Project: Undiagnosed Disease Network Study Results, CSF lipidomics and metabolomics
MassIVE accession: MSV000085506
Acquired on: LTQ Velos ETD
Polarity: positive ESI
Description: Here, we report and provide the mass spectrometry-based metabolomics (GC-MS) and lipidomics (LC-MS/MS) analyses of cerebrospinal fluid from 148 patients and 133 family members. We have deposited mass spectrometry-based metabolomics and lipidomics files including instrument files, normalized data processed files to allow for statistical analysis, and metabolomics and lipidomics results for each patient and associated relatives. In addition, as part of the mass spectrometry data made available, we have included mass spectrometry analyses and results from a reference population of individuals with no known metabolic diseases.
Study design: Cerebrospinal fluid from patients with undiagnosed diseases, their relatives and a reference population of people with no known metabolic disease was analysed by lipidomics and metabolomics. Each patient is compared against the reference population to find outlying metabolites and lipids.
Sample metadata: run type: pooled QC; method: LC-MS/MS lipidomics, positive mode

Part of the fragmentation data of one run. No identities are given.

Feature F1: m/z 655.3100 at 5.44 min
313.1197/9; 369.1823/24; 543.1904/56
599.2527/100; 655.3152/56

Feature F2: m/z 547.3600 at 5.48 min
177.1314/5; 237.2246/12; 247.0199/9
292.2895/4; 371.1813/9; 397.3387/5
421.1968/8; 462.2447/4; 473.5110/4
487.2865/45; 488.2444/24; 489.1811/11
511.4828/5; 529.3205/82; 530.4044/100
538.5046/16

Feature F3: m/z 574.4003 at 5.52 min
96.9927/54; 103.0383/60; 105.1449/49
121.8367/49; 153.1876/47; 183.8867/46
244.9438/49; 265.1028/74; 298.2208/53
332.0853/55; 413.1387/52; 516.2328/100
518.2935/59

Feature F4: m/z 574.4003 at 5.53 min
209.0998/6; 239.1979/5; 250.2410/14
265.0465/8; 332.0843/9; 362.2125/10
407.2759/5; 417.2031/5; 417.8106/9
431.4481/5; 488.4264/23; 489.3232/23
511.2659/7; 514.0257/19; 515.1404/14
516.2993/36; 517.3320/11; 530.0676/5
531.3490/6; 536.2141/6; 539.2701/9
542.2922/7; 544.1336/8; 546.1769/9
556.2778/46; 557.2377/100; 565.0622/24
565.9316/12

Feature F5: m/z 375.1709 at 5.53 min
263.0469/46; 319.1093/100; 375.1722/63

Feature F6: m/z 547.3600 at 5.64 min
237.2272/9; 487.2341/51; 488.1687/34
489.0266/5; 503.1346/7; 509.1836/4
511.2096/6; 519.0193/4; 529.3134/83
530.4090/100; 538.2200/32; 538.8832/6

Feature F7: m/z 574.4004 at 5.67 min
93.8759/52; 96.0923/53; 155.8315/56
195.8905/73; 250.2139/100; 335.1993/50
375.1599/72; 516.2538/79; 519.2186/62
553.1592/67

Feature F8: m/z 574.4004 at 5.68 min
250.2602/48; 251.2745/19; 265.0609/23
292.2608/12; 311.1405/20; 362.1309/20
395.9062/16; 435.2207/14; 486.3888/17
487.2233/33; 488.3401/27; 489.3586/25
501.3591/14; 503.3043/19; 514.3046/44
515.1868/12; 516.4031/26; 517.2589/24
520.4246/15; 524.7028/32; 531.1270/20
538.3418/14; 539.3102/38; 540.0954/13
542.4004/17; 556.4619/93; 557.4101/100
565.1688/14

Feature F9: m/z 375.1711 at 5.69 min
263.0466/47; 319.1090/100; 375.1718/62

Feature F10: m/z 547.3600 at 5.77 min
475.1675/12; 487.3665/17; 488.3271/9
529.4254/49; 530.3965/46; 538.2196/100
538.9811/12

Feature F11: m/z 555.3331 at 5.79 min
133.0269/19; 177.1785/18; 186.1545/13
221.2242/21; 229.1411/33; 265.1678/21
273.2433/17; 309.2033/25; 327.2759/17
335.2878/14; 355.2536/11; 366.9975/20
383.2852/12; 415.2231/100; 423.3422/16
467.4935/29; 477.2756/19; 487.3249/30
495.3342/39; 497.0199/61; 499.1604/17
510.4435/12; 511.3075/44; 522.7999/13
536.4789/36; 537.3508/93; 538.4399/15
546.5294/57

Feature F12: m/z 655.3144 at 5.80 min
181.0261/6; 283.1093/8; 313.1199/23
369.1825/42; 487.1286/11; 543.1907/94
599.2531/100; 655.3157/34

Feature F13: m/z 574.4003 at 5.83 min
250.2600/6; 332.2245/6; 362.1683/5
488.3344/11; 556.4290/100; 557.4468/46
565.6432/5

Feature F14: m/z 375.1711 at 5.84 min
263.0469/46; 319.1094/100; 375.1722/63

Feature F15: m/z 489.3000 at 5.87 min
320.1135/13; 321.1149/14; 375.1680/11
376.1750/66; 377.1781/100; 433.2401/19

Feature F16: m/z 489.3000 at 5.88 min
376.1892/9; 377.1853/12; 431.3756/7
432.3606/46; 433.2390/100

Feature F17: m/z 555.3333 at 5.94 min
249.1954/6; 295.1799/5; 307.2166/7
339.2429/5; 353.0224/9; 391.1418/5
405.3352/9; 429.1684/8; 469.0907/7
486.0784/7; 487.3066/50; 491.0843/7
494.8360/17; 497.2950/23; 498.2303/10
499.3239/6; 511.2385/14; 519.3112/6
520.3347/15; 524.8408/10; 533.2539/7
537.2091/50; 538.3984/15; 540.3395/10
543.0167/5; 546.6790/44; 550.1558/20
555.3339/100

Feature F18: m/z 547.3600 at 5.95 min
431.4159/6; 475.0314/7; 487.2287/98
488.2759/30; 489.2881/8; 490.2710/5
491.1661/5; 494.4577/4; 503.9469/4
529.2560/92; 530.3149/100; 531.9951/8
538.0841/48; 538.9050/13

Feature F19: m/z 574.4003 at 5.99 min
207.0304/26; 243.1768/18; 251.3113/33
252.1971/15; 265.2026/36; 330.3465/14
331.2383/17; 332.0443/35; 357.2879/21
359.2683/16; 362.1977/64; 403.1202/23
412.1247/16; 481.1569/41; 482.1906/18
488.3410/100; 501.6748/13; 511.2940/17
514.1691/61; 515.4514/48; 529.4836/12
532.5093/16; 533.2529/19; 539.4808/25
542.1577/76; 556.4545/27; 557.4111/18
564.9951/43

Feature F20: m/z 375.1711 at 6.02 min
263.0467/46; 319.1091/100; 375.1720/62

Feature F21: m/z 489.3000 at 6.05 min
376.1805/8; 377.1807/10; 431.2413/4
432.3131/40; 433.2299/100; 471.3759/21
472.3513/34

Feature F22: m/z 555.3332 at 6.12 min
232.0453/4; 258.1374/6; 267.1125/6
333.2644/20; 405.3523/5; 454.6552/9
459.1151/4; 487.5092/100; 488.3145/48
497.2512/16; 511.4026/6; 525.3693/10
537.4348/40; 538.2401/8; 546.3395/10

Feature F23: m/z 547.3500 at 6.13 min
403.4164/5; 431.1699/15; 456.3625/6
487.2137/100; 488.2596/41; 491.3006/4
511.3386/5; 528.7261/4; 529.4046/41
530.4031/52; 538.3531/19

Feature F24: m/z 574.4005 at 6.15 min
237.7473/16; 250.2387/26; 265.2007/10
291.2838/17; 301.2607/8; 314.3913/6
326.2535/10; 331.3087/12; 332.0172/7
335.1941/12; 377.1110/5; 411.3463/8
431.3867/24; 451.4646/7; 486.3747/5
487.3452/83; 488.2673/100; 515.4451/7
520.4421/10; 528.3701/27; 529.3530/8
556.4219/16; 557.2341/48; 565.0384/20

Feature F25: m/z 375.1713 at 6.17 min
263.0467/45; 319.1092/100; 375.1721/61

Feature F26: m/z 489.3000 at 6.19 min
319.1100/5; 320.1123/12; 321.1151/16
375.1740/10; 376.1752/60; 377.1779/100
432.2433/4; 433.2406/18

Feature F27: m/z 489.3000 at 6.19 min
376.1203/8; 377.1288/11; 431.2855/5
432.2569/39; 433.1988/100

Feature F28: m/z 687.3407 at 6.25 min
175.0154/10; 189.0310/10; 227.0468/20
231.0779/11; 241.0625/11; 245.0936/34
275.0677/5; 331.1302/100; 387.1931/24
401.2085/61

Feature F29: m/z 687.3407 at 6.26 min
245.0394/4; 331.0889/58; 387.1397/60
401.1776/100; 631.2086/39

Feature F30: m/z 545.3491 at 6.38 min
184.0292/31; 185.0491/10; 306.9063/17
345.1615/30; 357.1702/11; 371.2162/12
385.1864/24; 386.2198/8; 387.2586/15
405.2507/11; 425.1935/12; 460.4828/14
463.0890/10; 475.8115/12; 485.1299/94
486.3472/52; 487.3000/55; 492.0740/9
500.8124/12; 502.7453/12; 509.2349/35
513.2296/11; 515.3161/9; 518.9132/9
526.3297/29; 527.3029/100; 528.1995/30
536.4712/30

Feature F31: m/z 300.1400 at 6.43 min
111.1349/5; 125.0335/8; 129.0066/7
153.1729/5; 155.0131/12; 167.8402/22
169.0720/14; 171.1844/7; 197.8024/8
199.1246/5; 212.2307/11; 215.2168/9
240.1198/4; 241.1100/15; 242.2715/8
244.0693/10; 245.3102/6; 246.2941/30
255.2343/6; 256.1740/10; 257.3250/25
257.9613/6; 263.2643/7; 264.2916/74
268.2155/6; 281.0439/14; 282.2009/54
283.1824/100

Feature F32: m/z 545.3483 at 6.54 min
184.0359/100; 185.0759/21; 485.0551/11
486.2618/10; 487.1997/7; 526.3233/11
527.3587/94; 528.3751/6

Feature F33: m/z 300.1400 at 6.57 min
97.1198/6; 140.1605/7; 183.1851/6
198.9041/16; 200.2112/12; 203.2605/5
226.2230/17; 234.2065/5; 240.1235/5
241.1613/6; 242.0763/9; 257.3005/26
258.7487/6; 264.3232/52; 272.2055/18
281.1082/5; 282.2642/100; 283.1652/44
284.0049/5

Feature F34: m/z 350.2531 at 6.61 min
115.0936/15; 133.1042/6; 143.0886/15
171.1198/100; 218.1570/8; 350.2538/9

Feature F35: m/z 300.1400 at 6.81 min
137.0857/5; 156.1017/6; 159.1740/5
167.9539/4; 192.2129/5; 198.8672/16
200.0286/9; 211.2545/5; 217.2170/30
239.1561/6; 240.1055/13; 241.0236/10
242.1181/7; 245.0215/6; 255.2476/12
258.1564/10; 259.1281/8; 281.2360/12
282.2597/100; 283.2527/52

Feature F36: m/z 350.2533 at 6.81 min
115.0936/15; 133.1042/6; 143.0885/15
171.1197/100; 218.1568/8; 350.2537/10

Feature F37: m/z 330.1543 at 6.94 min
102.1211/10; 145.1839/9; 148.0982/6
171.1310/11; 172.1655/9; 186.1281/23
188.1320/13; 189.1877/9; 207.1590/7
217.1626/7; 228.2365/33; 229.2130/84
230.1494/18; 238.2532/7; 245.1758/5
256.2343/11; 258.1489/6; 268.2890/51
269.3350/24; 270.2484/100; 272.2297/12
274.1974/12; 281.1697/17; 286.7740/7
288.2143/7; 298.2693/9; 312.1617/74
313.3340/28

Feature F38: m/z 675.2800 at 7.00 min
200.9890/5; 333.0829/14; 389.1458/18
507.0919/22; 562.1595/14; 563.1544/100
618.2227/10; 619.2176/71; 675.2805/15

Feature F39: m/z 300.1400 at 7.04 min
82.9951/7; 126.9800/10; 143.1058/6
168.0179/6; 193.2114/8; 208.1909/16
215.2410/8; 239.1424/11; 241.1703/9
242.1386/9; 244.2803/21; 253.2702/9
256.1958/6; 257.1217/8; 258.1747/8
258.9649/22; 264.1608/13; 265.1197/30
268.1881/13; 277.7411/7; 281.2127/8
282.2759/100; 283.2377/74; 284.7922/5

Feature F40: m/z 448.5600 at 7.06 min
85.1065/21; 99.0800/16; 129.0261/31
130.9838/37; 141.1283/52; 142.1028/29
148.0608/13; 182.0126/10; 209.1289/4
210.2171/4; 289.0851/45; 290.1014/64
307.1774/10; 308.1665/19; 393.1348/5
402.4278/5; 431.4823/100; 439.8172/5

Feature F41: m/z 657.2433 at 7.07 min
163.0604/43; 181.0710/5; 195.0418/5
241.0624/8; 243.0267/21; 327.0839/6
353.1876/8; 357.0946/100; 357.1639/13
375.1203/22; 383.1976/4; 431.1831/81
495.1356/7; 551.1985/20; 569.1541/17
601.1820/5; 625.2168/53; 657.2434/4

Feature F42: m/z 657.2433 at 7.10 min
357.0630/24; 431.1671/32; 551.1647/39
601.1635/50; 625.1906/100

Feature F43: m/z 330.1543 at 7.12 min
130.1262/16; 137.9716/6; 145.0612/19
155.0947/5; 174.1339/6; 186.1198/63
187.0726/12; 207.1139/15; 214.1447/8
245.0619/14; 253.9755/14; 258.0898/11
258.9518/7; 268.2318/82; 269.2645/38
270.2092/100; 271.0181/31; 272.3368/15
273.2896/12; 274.1493/12; 281.2134/35
288.2934/7; 289.0552/8; 294.9270/6
298.1576/13; 311.1771/41; 312.3137/57
313.3018/28

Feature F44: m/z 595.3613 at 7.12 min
163.1117/100; 184.0732/19; 377.0912/4
457.3500/5; 539.1949/20

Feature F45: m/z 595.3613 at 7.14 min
163.1539/19; 184.0363/7; 423.2552/16
457.3399/6; 509.9076/5; 511.1379/5
513.1101/4; 520.2673/100; 535.1993/8
536.0919/7; 537.1989/24; 538.1342/5
539.1728/78; 540.2374/14; 551.2439/4
559.2679/4; 576.4779/5; 577.4998/26
578.2857/87

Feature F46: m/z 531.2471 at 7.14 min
165.0310/6; 195.0417/100; 321.0498/65
405.2397/72; 531.2540/8

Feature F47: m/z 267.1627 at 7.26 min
109.0705/4; 137.1597/8; 169.0841/14
176.1961/20; 177.1466/17; 179.2231/12
189.2278/5; 193.1849/9; 195.1115/6
207.1772/10; 208.9499/12; 211.1696/11
221.1153/5; 231.1528/10; 235.1331/4
239.2179/5; 249.1750/100

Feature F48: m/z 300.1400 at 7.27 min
149.0260/7; 156.0962/7; 168.0835/36
171.8830/5; 192.1368/5; 218.8562/6
225.2236/26; 236.1770/7; 241.2778/7
254.2484/37; 255.1964/5; 256.1518/9
257.2979/14; 282.1755/100; 283.1730/57

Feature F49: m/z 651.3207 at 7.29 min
219.1456/36; 593.3651/14; 595.2686/100

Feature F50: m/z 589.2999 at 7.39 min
256.0046/6; 334.2771/17; 339.3557/6
370.3382/10; 401.1873/6; 428.7340/6
456.8311/6; 461.1619/7; 465.4165/8
473.2566/11; 487.6623/6; 504.1854/9
505.2254/6; 529.2234/34; 530.1734/12
531.2739/69; 532.3064/9; 533.3125/9
545.4400/12; 546.5258/6; 553.0710/20
554.2162/22; 558.9792/6; 570.5217/16
571.3772/62; 572.3588/25; 579.9931/100
580.9879/20

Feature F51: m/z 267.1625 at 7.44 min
109.1366/14; 123.1629/19; 130.1640/5
153.1642/6; 165.1655/16; 167.1006/4
169.1822/16; 176.1594/10; 177.1751/13
179.1874/6; 207.1724/13; 211.1616/13
225.1914/8; 231.2820/12; 249.2296/100
